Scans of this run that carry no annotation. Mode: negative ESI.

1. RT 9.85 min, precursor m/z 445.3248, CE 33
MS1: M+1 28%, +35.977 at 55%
```text
109.0616 [23]
120.9883 [22]
162.8166 [38]
162.8347 [52]
163.0223 [24]
164.0800 [76]
221.1303 [32]
223.1679 [41]
232.1767 [28]
233.2124 [33]
247.2001 [31]
251.1989 [30]
264.9882 [25]
302.9662 [32]
333.2011 [25]
340.9698 [45]
371.9821 [25]
383.2596 [25]
383.3265 [28]
385.3470 [26]
401.3343 [100]
403.3463 [63]
404.3534 [24]
409.2992 [25]
427.3176 [85]
429.2599 [33]
429.3294 [67]
430.3119 [37]
```

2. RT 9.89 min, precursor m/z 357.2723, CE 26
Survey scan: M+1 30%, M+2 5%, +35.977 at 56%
```text
112.9781 [38]
118.9878 [44]
151.1378 [24]
156.9836 [49]
161.0024 [34]
168.1037 [35]
171.9910 [32]
174.9948 [25]
190.9679 [24]
204.9822 [29]
207.1166 [43]
218.9780 [54]
231.2068 [35]
235.0047 [32]
240.9843 [28]
244.9686 [43]
252.9856 [47]
266.9869 [31]
270.9579 [40]
282.9916 [43]
290.9823 [63]
310.9898 [85]
313.2767 [41]
316.9702 [73]
318.9783 [29]
325.2036 [25]
338.9796 [36]
357.2671 [100]
```

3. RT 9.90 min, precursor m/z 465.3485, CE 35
```text
140.0063 [13]
141.1256 [12]
152.9884 [10]
167.1010 [10]
169.1534 [12]
185.1062 [19]
187.1256 [20]
215.1620 [13]
225.1828 [13]
234.9822 [11]
241.1779 [11]
251.2005 [12]
263.2314 [20]
267.1845 [11]
269.2084 [21]
279.2278 [37]
281.2418 [12]
405.3631 [15]
406.3685 [11]
421.3582 [26]
422.3679 [13]
423.3722 [22]
424.3749 [14]
447.3440 [14]
449.3551 [100]
450.3587 [48]
451.3690 [12]
465.3545 [12]
```

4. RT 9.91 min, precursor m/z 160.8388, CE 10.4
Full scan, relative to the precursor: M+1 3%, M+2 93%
```text
108.0104 [12]
116.9908 [35]
118.0135 [28]
118.0271 [79]
118.0512 [10]
123.0057 [46]
142.9890 [35]
160.8391 [100]
```

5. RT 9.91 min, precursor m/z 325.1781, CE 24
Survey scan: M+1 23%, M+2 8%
```text
127.0716 [3]
130.0549 [5]
149.0923 [9]
170.0004 [7]
174.0151 [4]
182.1177 [3]
183.0065 [63]
184.0110 [26]
184.9681 [3]
186.0105 [3]
197.0228 [5]
198.0130 [3]
221.0028 [3]
223.0155 [3]
239.0689 [4]
244.9900 [4]
245.9958 [3]
252.9965 [4]
253.9845 [3]
264.9829 [6]
281.2780 [5]
282.2605 [3]
285.0283 [4]
288.9743 [4]
304.9745 [4]
306.9624 [4]
308.9628 [5]
325.1747 [100]
```

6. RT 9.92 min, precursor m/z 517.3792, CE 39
```text
111.0614 [19]
113.0924 [22]
115.0331 [20]
160.8383 [100]
162.8320 [72]
168.0363 [31]
171.0977 [29]
181.1197 [37]
223.1292 [19]
281.2426 [18]
295.2015 [19]
295.2270 [22]
321.3105 [18]
347.2818 [21]
354.9849 [23]
355.2878 [18]
373.2625 [18]
401.2930 [30]
403.3185 [25]
457.3431 [23]
457.3697 [24]
457.4007 [19]
473.3871 [25]
481.3548 [22]
499.3581 [40]
501.3908 [62]
502.3883 [36]
517.3859 [71]
```

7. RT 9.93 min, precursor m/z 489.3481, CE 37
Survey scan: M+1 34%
```text
101.0202 [58]
113.0948 [60]
139.1081 [39]
141.1289 [32]
143.0476 [57]
143.0672 [42]
160.8406 [45]
168.0401 [100]
195.1015 [32]
205.1434 [37]
224.0637 [73]
241.1751 [38]
249.1845 [36]
251.1700 [40]
261.2169 [34]
267.1959 [56]
267.2666 [60]
279.2298 [38]
283.1019 [54]
319.2253 [47]
319.2588 [40]
375.2889 [53]
429.3605 [67]
447.3691 [55]
448.3827 [34]
473.3633 [33]
475.3741 [34]
489.3473 [49]
```

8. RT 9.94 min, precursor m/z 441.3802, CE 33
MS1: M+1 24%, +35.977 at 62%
```text
108.9832 [6]
130.0850 [7]
139.1099 [8]
141.1263 [67]
142.1282 [9]
152.9859 [7]
160.8121 [6]
160.8394 [25]
167.1480 [6]
171.0962 [6]
184.9861 [7]
185.1128 [15]
205.1568 [11]
215.1631 [5]
280.9830 [5]
281.2405 [100]
282.2080 [8]
282.2490 [22]
283.2530 [5]
297.2382 [10]
298.2477 [6]
305.2203 [6]
305.2449 [10]
307.2306 [5]
307.2575 [7]
401.2935 [9]
401.3376 [13]
427.3062 [6]
```

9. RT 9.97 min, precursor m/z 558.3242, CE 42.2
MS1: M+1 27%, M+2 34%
```text
152.9894 [2]
168.0406 [4]
224.0636 [9]
283.2587 [100]
284.2601 [18]
285.2656 [2]
```

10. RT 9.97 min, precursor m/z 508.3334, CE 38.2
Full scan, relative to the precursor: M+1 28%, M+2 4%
```text
224.0648 [9]
242.0765 [3]
283.2580 [100]
284.2641 [20]
```

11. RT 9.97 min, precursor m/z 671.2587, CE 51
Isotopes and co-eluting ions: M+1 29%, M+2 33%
```text
116.9825 [100]
128.8983 [41]
146.8543 [76]
148.8595 [90]
168.0318 [55]
169.0082 [47]
192.9845 [31]
239.0712 [22]
259.9790 [33]
266.9880 [29]
311.1119 [51]
318.9484 [22]
334.9456 [41]
342.9715 [27]
362.9728 [59]
371.9920 [61]
372.9894 [67]
377.9735 [89]
380.9645 [44]
423.9655 [23]
428.9197 [39]
430.9848 [36]
443.1192 [38]
446.9468 [50]
473.2708 [61]
474.9017 [29]
503.9519 [29]
591.9788 [22]
```

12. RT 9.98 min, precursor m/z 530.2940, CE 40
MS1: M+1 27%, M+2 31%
```text
152.9925 [3]
168.0417 [4]
224.0605 [13]
242.0780 [4]
255.2259 [100]
256.2307 [25]
257.2252 [2]
302.9805 [3]
```

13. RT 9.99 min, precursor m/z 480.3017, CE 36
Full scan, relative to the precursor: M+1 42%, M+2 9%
```text
125.1228 [3]
126.8781 [3]
127.1097 [2]
152.9924 [8]
168.0420 [10]
194.0561 [2]
217.1887 [3]
222.1581 [4]
224.0609 [7]
242.0806 [3]
252.9916 [2]
255.2267 [100]
256.2043 [5]
256.2318 [21]
257.2267 [3]
269.2108 [2]
283.2532 [8]
285.2042 [2]
297.2304 [2]
400.9717 [3]
401.3281 [3]
403.3337 [3]
422.9532 [2]
427.3108 [4]
429.3281 [3]
445.3268 [4]
447.3000 [3]
447.3396 [4]
```

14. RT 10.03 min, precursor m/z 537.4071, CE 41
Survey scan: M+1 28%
```text
115.0362 [5]
125.0956 [6]
127.1031 [7]
141.1219 [10]
171.0983 [8]
171.1376 [4]
179.1711 [8]
201.1080 [7]
255.2265 [17]
259.1814 [6]
279.2289 [12]
295.2275 [5]
297.2375 [29]
313.2278 [9]
315.2457 [100]
316.2496 [23]
333.2779 [7]
475.4099 [13]
477.4203 [5]
493.3934 [4]
495.4379 [6]
501.3896 [5]
519.3997 [21]
520.3608 [4]
520.4052 [11]
521.4112 [17]
522.4145 [4]
537.4037 [11]
```

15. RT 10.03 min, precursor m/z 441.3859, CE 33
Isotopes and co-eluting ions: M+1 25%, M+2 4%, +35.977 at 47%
```text
129.9397 [6]
131.0096 [6]
141.0844 [5]
141.1240 [71]
152.9955 [5]
160.8379 [38]
162.8325 [10]
171.1010 [22]
185.1032 [11]
185.1169 [15]
215.1570 [5]
223.1615 [5]
253.2513 [5]
259.1659 [7]
271.2144 [7]
281.2410 [100]
282.2365 [11]
297.2144 [6]
297.2414 [22]
305.2463 [7]
307.2582 [5]
313.3029 [7]
341.2701 [5]
395.3076 [6]
401.3318 [12]
409.2995 [6]
423.3556 [5]
441.3837 [97]
```

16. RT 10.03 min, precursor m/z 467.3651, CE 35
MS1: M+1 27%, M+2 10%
```text
113.0880 [16]
141.1254 [50]
142.1244 [26]
143.0638 [14]
167.1421 [13]
169.1564 [16]
177.1649 [12]
187.1102 [26]
187.1278 [37]
197.1471 [15]
215.1598 [13]
251.1882 [21]
252.2012 [12]
263.2065 [22]
263.2296 [22]
269.2018 [17]
279.2272 [27]
281.2375 [33]
284.9890 [11]
314.2764 [11]
405.3485 [22]
423.3663 [30]
424.3777 [22]
449.2761 [16]
449.3473 [100]
450.3548 [49]
451.3564 [18]
467.3699 [33]
```

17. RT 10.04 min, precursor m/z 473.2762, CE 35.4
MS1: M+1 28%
```text
101.0164 [2]
112.0160 [2]
113.0203 [5]
114.0270 [1]
115.9932 [1]
116.0095 [2]
121.0969 [2]
125.0450 [1]
160.8125 [1]
164.9632 [2]
185.1126 [1]
205.1538 [15]
234.9970 [1]
249.1846 [1]
267.0929 [2]
267.1176 [1]
297.0243 [1]
334.9764 [1]
396.9782 [1]
433.3468 [1]
439.3353 [1]
441.3252 [1]
441.3813 [2]
456.3510 [2]
457.2411 [5]
458.2236 [2]
458.2654 [2]
473.2741 [100]
```

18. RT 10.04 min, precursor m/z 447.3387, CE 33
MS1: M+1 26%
```text
120.0784 [16]
152.9928 [23]
164.0833 [13]
181.1141 [14]
256.9621 [14]
270.9795 [16]
279.2206 [16]
286.2522 [15]
291.2543 [19]
308.9720 [22]
309.2058 [13]
323.2506 [14]
385.3290 [24]
387.3219 [21]
387.3493 [26]
403.3225 [25]
403.3519 [100]
404.3018 [18]
404.3491 [53]
405.3580 [33]
406.3303 [14]
406.3667 [30]
429.2966 [16]
429.3302 [24]
431.3007 [14]
431.3455 [87]
432.3525 [22]
447.3352 [33]
```

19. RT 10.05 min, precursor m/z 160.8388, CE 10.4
```text
114.9806 [42]
115.0142 [4]
118.0268 [97]
142.9931 [6]
143.8438 [17]
143.9941 [21]
160.8383 [100]
```

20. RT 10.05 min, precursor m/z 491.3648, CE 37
```text
101.0176 [29]
113.0958 [31]
127.0748 [20]
140.0075 [44]
143.0515 [26]
143.0696 [29]
157.0855 [19]
160.8393 [38]
168.0377 [61]
179.1367 [31]
179.1750 [20]
196.0336 [34]
197.1909 [46]
225.2192 [30]
241.1750 [100]
249.1623 [38]
249.1848 [55]
267.1920 [60]
271.2245 [64]
295.2629 [22]
295.2900 [33]
297.2440 [34]
405.2203 [26]
405.2720 [31]
448.3846 [23]
449.3844 [36]
475.3094 [21]
475.3693 [42]
```

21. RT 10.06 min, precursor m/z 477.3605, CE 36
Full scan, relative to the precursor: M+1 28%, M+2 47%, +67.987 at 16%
```text
141.1217 [2]
152.9911 [4]
164.0483 [2]
168.0405 [5]
224.0617 [7]
255.2261 [100]
256.2238 [5]
281.2246 [4]
281.2448 [5]
283.2540 [9]
441.3828 [15]
442.3802 [5]
```

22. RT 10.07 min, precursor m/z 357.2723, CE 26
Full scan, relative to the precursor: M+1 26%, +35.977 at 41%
```text
122.9923 [29]
125.0100 [38]
127.0701 [40]
152.0960 [73]
161.0158 [54]
171.0378 [47]
177.1581 [84]
178.9850 [31]
179.0112 [53]
191.1652 [32]
234.9816 [43]
234.9967 [31]
240.9756 [29]
241.0077 [37]
254.9745 [36]
266.9789 [32]
270.9962 [38]
274.9381 [36]
274.9716 [36]
294.9297 [61]
297.2306 [30]
298.9933 [41]
313.2899 [33]
316.9800 [53]
318.9919 [29]
329.9868 [55]
340.9790 [66]
357.2727 [100]
```

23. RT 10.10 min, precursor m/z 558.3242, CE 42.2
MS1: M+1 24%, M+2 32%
```text
152.9924 [3]
168.0397 [2]
224.0651 [11]
283.2585 [100]
284.2617 [20]
285.2684 [2]
```

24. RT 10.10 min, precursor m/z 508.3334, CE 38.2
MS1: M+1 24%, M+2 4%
```text
152.9885 [3]
168.0409 [6]
224.0624 [9]
283.2578 [100]
284.2606 [14]
285.2423 [3]
```

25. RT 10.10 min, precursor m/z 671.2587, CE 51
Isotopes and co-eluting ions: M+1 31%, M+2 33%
```text
111.0805 [93]
148.8308 [31]
148.8615 [80]
151.9846 [100]
162.8179 [31]
194.0695 [22]
198.0581 [69]
220.9818 [26]
279.2035 [28]
280.9813 [38]
320.2182 [37]
342.1317 [25]
382.2976 [24]
390.9314 [26]
395.9314 [26]
399.9324 [25]
400.9666 [56]
407.1437 [32]
419.8958 [39]
424.9416 [24]
427.0111 [26]
442.9946 [33]
445.1666 [23]
458.3555 [67]
502.9630 [32]
526.9907 [26]
613.4471 [45]
635.2839 [34]
```

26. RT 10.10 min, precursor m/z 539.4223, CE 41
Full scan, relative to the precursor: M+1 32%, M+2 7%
```text
123.0405 [6]
141.1256 [10]
143.1064 [7]
155.1026 [8]
171.1322 [7]
179.1802 [8]
180.1814 [7]
211.1706 [6]
223.1283 [7]
255.2231 [17]
259.1861 [10]
267.3351 [6]
279.2291 [10]
295.2244 [9]
297.1916 [10]
297.2361 [26]
313.1926 [7]
314.2387 [5]
315.2476 [100]
316.2045 [7]
316.2491 [28]
477.4146 [9]
477.4324 [6]
495.4341 [7]
503.3715 [6]
521.3370 [6]
521.3981 [12]
539.4231 [13]
```

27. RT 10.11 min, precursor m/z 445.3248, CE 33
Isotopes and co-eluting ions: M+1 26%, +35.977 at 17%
```text
110.0501 [41]
127.0722 [31]
160.8317 [22]
162.8345 [58]
164.8339 [31]
205.1574 [30]
223.1592 [42]
233.1486 [33]
259.2379 [25]
265.2039 [22]
265.2435 [23]
279.2285 [58]
285.1925 [26]
290.9844 [25]
309.2696 [22]
321.2535 [23]
385.3052 [24]
401.3107 [38]
402.3445 [45]
403.3468 [100]
404.3251 [30]
404.3567 [56]
405.3678 [24]
411.3783 [34]
430.2984 [28]
430.3226 [31]
431.3043 [27]
431.3299 [66]
```

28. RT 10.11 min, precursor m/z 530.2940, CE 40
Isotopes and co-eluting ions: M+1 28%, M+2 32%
```text
168.0372 [4]
224.0621 [7]
255.2272 [100]
256.2292 [13]
```

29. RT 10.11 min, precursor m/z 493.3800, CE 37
```text
101.0217 [30]
157.0842 [29]
168.0362 [33]
169.1567 [45]
179.1463 [38]
197.1405 [36]
197.1855 [41]
215.1601 [60]
225.2120 [34]
241.1767 [30]
269.2053 [64]
269.2410 [35]
270.2007 [29]
271.2196 [88]
272.2249 [29]
279.2269 [99]
297.2385 [100]
307.2542 [29]
431.3804 [35]
433.3741 [29]
449.3860 [56]
450.3538 [30]
450.3985 [30]
475.3334 [41]
475.3672 [77]
476.3760 [51]
477.3420 [49]
477.3733 [66]
```

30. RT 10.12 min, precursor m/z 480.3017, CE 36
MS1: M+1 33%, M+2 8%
```text
152.9891 [3]
168.0409 [6]
196.9616 [2]
203.1287 [2]
224.0674 [9]
252.9593 [2]
255.2273 [100]
256.2297 [16]
283.2603 [7]
284.2629 [4]
403.3522 [5]
445.3127 [3]
447.3447 [4]
```

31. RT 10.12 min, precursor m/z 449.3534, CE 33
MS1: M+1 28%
```text
127.0517 [10]
130.0827 [11]
170.9835 [9]
181.1189 [14]
227.1933 [12]
255.1815 [10]
255.2264 [14]
281.2369 [11]
302.9894 [10]
321.9846 [12]
370.9638 [11]
377.2699 [10]
377.3359 [9]
387.3536 [37]
388.3595 [19]
389.3691 [13]
390.9617 [10]
405.3081 [19]
405.3607 [89]
405.4597 [14]
406.3703 [41]
413.3419 [10]
431.3416 [100]
432.3236 [21]
432.3483 [29]
433.2946 [10]
433.3543 [28]
449.3561 [41]
```

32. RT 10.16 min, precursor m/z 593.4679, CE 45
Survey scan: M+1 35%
```text
112.0175 [20]
127.1052 [22]
168.0321 [20]
171.0996 [62]
201.1086 [36]
277.2108 [80]
279.2230 [49]
281.2374 [30]
295.2202 [33]
297.2025 [26]
297.2361 [45]
311.2882 [25]
313.2050 [26]
315.2469 [56]
316.2531 [25]
371.3244 [29]
513.4549 [29]
531.4727 [16]
549.4868 [19]
557.4474 [66]
558.4574 [47]
575.3817 [23]
575.4617 [95]
575.5344 [16]
576.4710 [66]
577.4708 [34]
578.4724 [15]
593.4720 [100]
```

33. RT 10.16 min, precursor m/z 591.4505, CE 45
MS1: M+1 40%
```text
113.0935 [18]
125.0906 [15]
139.1067 [17]
141.1232 [24]
155.1059 [19]
171.0995 [86]
201.1088 [67]
211.1242 [25]
277.2122 [39]
279.2249 [45]
295.2216 [42]
297.2325 [44]
313.2321 [40]
315.1942 [15]
315.2485 [42]
371.3265 [33]
415.3151 [25]
513.4585 [23]
555.4384 [35]
557.4477 [49]
558.3994 [15]
558.4500 [19]
573.4452 [43]
574.4474 [15]
575.3734 [18]
575.4604 [100]
576.4619 [33]
591.4491 [25]
```

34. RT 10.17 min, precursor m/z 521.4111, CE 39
```text
112.0620 [17]
113.0898 [26]
115.0408 [25]
153.0878 [27]
160.8212 [18]
162.8303 [39]
164.8354 [16]
174.9810 [17]
271.1996 [20]
297.2443 [27]
297.2743 [28]
347.3331 [25]
359.3183 [17]
361.3319 [15]
363.2785 [22]
391.3158 [38]
403.3054 [30]
404.3249 [21]
421.3160 [19]
441.4019 [17]
459.4091 [69]
460.4120 [20]
461.4010 [17]
485.2943 [18]
485.3635 [24]
503.3975 [100]
504.4035 [38]
505.4064 [24]
```

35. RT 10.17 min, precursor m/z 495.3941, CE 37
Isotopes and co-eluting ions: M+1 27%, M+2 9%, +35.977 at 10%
```text
141.1250 [32]
152.9971 [20]
160.8383 [21]
169.1533 [55]
171.0839 [16]
179.1236 [15]
179.1398 [21]
197.1243 [16]
197.1502 [43]
213.1286 [20]
215.1318 [27]
215.1592 [64]
223.1646 [24]
251.1944 [18]
279.2253 [77]
280.2326 [24]
281.2500 [15]
297.2356 [100]
299.2496 [26]
305.2809 [19]
309.2734 [20]
433.3935 [29]
451.3469 [17]
477.3250 [19]
477.3776 [39]
478.3730 [28]
478.3980 [18]
495.3910 [34]
```

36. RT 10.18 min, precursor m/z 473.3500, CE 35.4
```text
105.8605 [6]
153.0807 [6]
166.8289 [7]
174.0540 [7]
185.1128 [6]
205.1226 [22]
205.1537 [100]
206.1273 [6]
206.1483 [11]
206.1707 [6]
220.1345 [9]
232.9512 [9]
260.0649 [7]
267.1025 [11]
279.1968 [6]
279.2293 [7]
335.2541 [7]
383.3007 [7]
411.3084 [7]
429.3619 [12]
431.3479 [7]
455.3494 [26]
456.3159 [6]
457.1937 [14]
457.2373 [31]
457.3533 [13]
458.2162 [7]
458.2524 [13]
```

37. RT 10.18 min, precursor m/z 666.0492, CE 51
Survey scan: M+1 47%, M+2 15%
```text
144.8612 [9]
163.0075 [6]
168.0374 [12]
179.0078 [16]
184.0303 [58]
185.0341 [6]
193.0464 [7]
193.0624 [7]
221.0557 [24]
233.0406 [6]
248.0425 [7]
249.0463 [16]
358.9543 [13]
358.9928 [21]
359.9881 [9]
384.9881 [8]
435.0002 [7]
464.9746 [6]
481.9907 [6]
486.0170 [7]
515.0417 [9]
516.0339 [6]
543.0014 [8]
593.4769 [7]
620.0519 [27]
621.0575 [23]
636.0499 [14]
666.0466 [100]
```

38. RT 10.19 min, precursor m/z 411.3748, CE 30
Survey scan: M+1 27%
```text
107.9781 [4]
142.1079 [5]
154.9760 [3]
155.1302 [3]
164.9944 [5]
182.1296 [2]
204.9828 [4]
212.9931 [3]
225.0023 [6]
229.0039 [5]
230.9629 [3]
238.9905 [2]
266.9825 [3]
267.2422 [3]
267.2719 [3]
281.2220 [2]
314.9806 [4]
326.9760 [4]
332.9810 [2]
334.9776 [4]
344.9735 [2]
349.3317 [3]
352.9792 [4]
364.9637 [4]
372.9944 [5]
391.9505 [3]
392.9919 [4]
411.3739 [100]
```

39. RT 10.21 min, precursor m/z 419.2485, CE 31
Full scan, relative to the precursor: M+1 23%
```text
105.9612 [3]
109.0486 [2]
138.0818 [3]
152.9691 [4]
152.9920 [15]
155.9964 [2]
165.1157 [2]
166.9962 [3]
171.0977 [4]
172.9262 [3]
204.9826 [2]
265.0000 [3]
273.9817 [2]
279.1873 [5]
279.2202 [11]
280.2346 [7]
283.2577 [100]
283.9933 [2]
284.2581 [21]
285.2452 [4]
292.9659 [4]
316.9912 [2]
352.0132 [2]
361.3431 [2]
373.0014 [4]
374.2388 [2]
377.3305 [3]
380.9372 [2]
```

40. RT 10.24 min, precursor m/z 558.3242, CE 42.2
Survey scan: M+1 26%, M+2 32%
```text
168.0405 [7]
224.0399 [3]
224.0670 [8]
225.0675 [4]
242.0749 [3]
281.2444 [3]
283.2561 [100]
284.2575 [19]
285.2649 [3]
```

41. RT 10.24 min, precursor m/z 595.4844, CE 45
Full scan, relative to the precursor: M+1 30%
```text
109.0630 [7]
127.1139 [7]
157.0840 [7]
168.0401 [15]
171.0940 [28]
171.1385 [9]
277.1990 [6]
279.2290 [100]
280.2291 [17]
281.2355 [26]
282.1955 [7]
295.2172 [13]
297.2360 [59]
298.2404 [18]
311.2043 [7]
313.2294 [31]
315.2454 [73]
316.2507 [17]
373.3065 [7]
405.3559 [8]
423.3783 [7]
515.4789 [12]
548.4023 [8]
559.4547 [33]
560.4669 [10]
577.4701 [43]
578.4755 [24]
595.4797 [45]
```

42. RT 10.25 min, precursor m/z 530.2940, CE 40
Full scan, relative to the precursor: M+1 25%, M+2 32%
```text
168.0368 [3]
224.0601 [8]
253.2135 [2]
255.2260 [100]
256.2293 [22]
257.2292 [2]
```

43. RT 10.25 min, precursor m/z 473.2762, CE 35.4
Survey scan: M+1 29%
```text
175.0364 [2]
189.1177 [2]
194.9535 [2]
201.0089 [2]
205.1543 [16]
206.1571 [1]
223.1560 [2]
251.1927 [3]
252.2009 [1]
259.1994 [2]
267.0844 [3]
267.1102 [3]
268.9768 [1]
279.1997 [2]
292.9836 [2]
411.3277 [2]
429.3576 [3]
432.3933 [1]
436.9711 [1]
440.3536 [2]
441.3620 [1]
455.3452 [3]
457.1863 [2]
457.2429 [6]
457.3563 [3]
458.2309 [3]
458.2514 [3]
473.2722 [100]
```

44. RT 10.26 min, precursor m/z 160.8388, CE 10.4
```text
140.9969 [6]
160.8390 [100]
```

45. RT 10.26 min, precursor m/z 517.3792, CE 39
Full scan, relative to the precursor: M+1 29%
```text
113.0893 [25]
115.0346 [25]
140.0086 [15]
141.1260 [43]
171.0849 [16]
171.0990 [15]
196.0390 [14]
201.1133 [16]
239.1339 [14]
239.1622 [28]
249.2171 [28]
251.2319 [38]
275.0246 [14]
279.2242 [21]
293.2065 [23]
294.9859 [16]
295.2210 [100]
296.1942 [15]
296.2279 [18]
297.2394 [48]
347.3276 [16]
391.3333 [14]
401.2958 [15]
457.3636 [21]
499.3791 [14]
501.3850 [35]
503.4067 [18]
517.3857 [27]
```

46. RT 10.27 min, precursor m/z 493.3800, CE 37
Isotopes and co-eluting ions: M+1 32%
```text
137.0725 [20]
155.1062 [23]
157.0684 [27]
169.1554 [70]
197.1180 [21]
197.1512 [83]
197.1800 [39]
213.1457 [23]
215.1572 [56]
225.2128 [56]
251.1921 [34]
269.1849 [20]
269.2049 [34]
269.2437 [22]
270.2165 [26]
271.2176 [100]
279.2281 [87]
279.2559 [31]
280.2328 [30]
295.2273 [27]
297.2312 [85]
298.2433 [29]
365.3243 [24]
414.9585 [19]
433.3925 [27]
449.3913 [24]
475.3714 [43]
477.3847 [44]
```

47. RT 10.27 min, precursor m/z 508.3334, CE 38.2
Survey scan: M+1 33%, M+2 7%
```text
152.9942 [4]
168.0377 [9]
169.1536 [5]
182.9711 [3]
185.0406 [4]
209.1454 [4]
213.1480 [4]
224.0414 [8]
224.0659 [9]
226.0548 [3]
226.1517 [3]
227.1902 [5]
271.2280 [3]
278.9713 [3]
281.2340 [3]
281.9908 [3]
283.2568 [100]
284.2608 [25]
302.9617 [4]
322.9893 [3]
324.9363 [4]
428.9848 [3]
457.3376 [4]
469.2732 [4]
471.2749 [4]
473.3369 [4]
475.3298 [3]
491.3185 [3]
```

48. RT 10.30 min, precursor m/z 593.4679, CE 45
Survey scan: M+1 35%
```text
125.0897 [8]
127.1094 [14]
141.1109 [11]
141.1227 [14]
143.1066 [9]
171.0961 [38]
201.1087 [16]
277.2071 [17]
279.2243 [59]
280.2312 [15]
281.2435 [24]
295.2208 [27]
297.2366 [82]
298.2401 [15]
313.2252 [41]
315.2087 [20]
315.2491 [100]
316.2460 [22]
371.3274 [13]
515.4739 [10]
557.4440 [16]
558.4515 [16]
559.4631 [21]
575.4533 [31]
576.4606 [18]
577.4753 [41]
578.4788 [18]
593.4595 [23]
```

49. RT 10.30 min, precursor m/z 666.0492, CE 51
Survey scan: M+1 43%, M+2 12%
```text
109.9314 [10]
125.0925 [7]
179.0078 [12]
184.0353 [74]
187.0816 [8]
221.0571 [24]
222.0617 [8]
239.9662 [11]
248.0475 [9]
249.0118 [8]
249.0462 [21]
250.0211 [7]
332.9449 [7]
358.9963 [30]
359.9632 [7]
359.9953 [16]
485.9811 [7]
486.0251 [12]
515.0363 [10]
516.0027 [7]
543.0297 [9]
544.0409 [9]
620.0536 [30]
621.0571 [20]
622.0625 [9]
636.0522 [8]
637.0590 [7]
666.0471 [100]
```

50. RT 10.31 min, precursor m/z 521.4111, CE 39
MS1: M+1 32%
```text
109.0625 [41]
111.0767 [81]
125.0806 [58]
143.0232 [43]
143.0673 [48]
160.8344 [46]
179.1581 [39]
183.1721 [49]
197.1705 [52]
207.1668 [42]
251.2027 [44]
269.2106 [74]
271.2215 [76]
297.2390 [100]
347.3170 [53]
377.2879 [40]
377.3318 [62]
391.3192 [43]
405.3298 [70]
459.3838 [80]
459.4173 [67]
485.3940 [46]
486.3908 [46]
503.3847 [69]
503.4091 [57]
505.4147 [41]
506.4313 [52]
521.4117 [63]
```

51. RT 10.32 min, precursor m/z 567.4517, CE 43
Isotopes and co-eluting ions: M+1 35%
```text
113.0945 [12]
125.0933 [12]
141.1207 [19]
169.1532 [14]
171.0998 [19]
201.1078 [44]
225.2155 [90]
226.2190 [23]
251.1919 [13]
253.2057 [18]
261.2105 [14]
268.1948 [11]
271.1732 [16]
271.2210 [100]
272.2257 [21]
279.2251 [36]
283.2533 [28]
287.2136 [14]
297.2370 [33]
298.2397 [12]
313.2347 [22]
315.2450 [73]
531.4316 [15]
533.3964 [11]
533.4474 [14]
549.4434 [17]
550.4467 [11]
551.4622 [24]
```

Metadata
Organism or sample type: Homo sapiens
MS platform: Agilent 6550 QTOF
Preparation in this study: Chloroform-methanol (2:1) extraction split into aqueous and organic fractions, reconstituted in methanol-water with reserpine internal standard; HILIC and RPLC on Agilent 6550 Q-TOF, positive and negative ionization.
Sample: clinical group: unexplained infertility; material: follicular fluid; method: RPLC negative mode; sample source: Follicular fluid; fertility status: UI
Dataset: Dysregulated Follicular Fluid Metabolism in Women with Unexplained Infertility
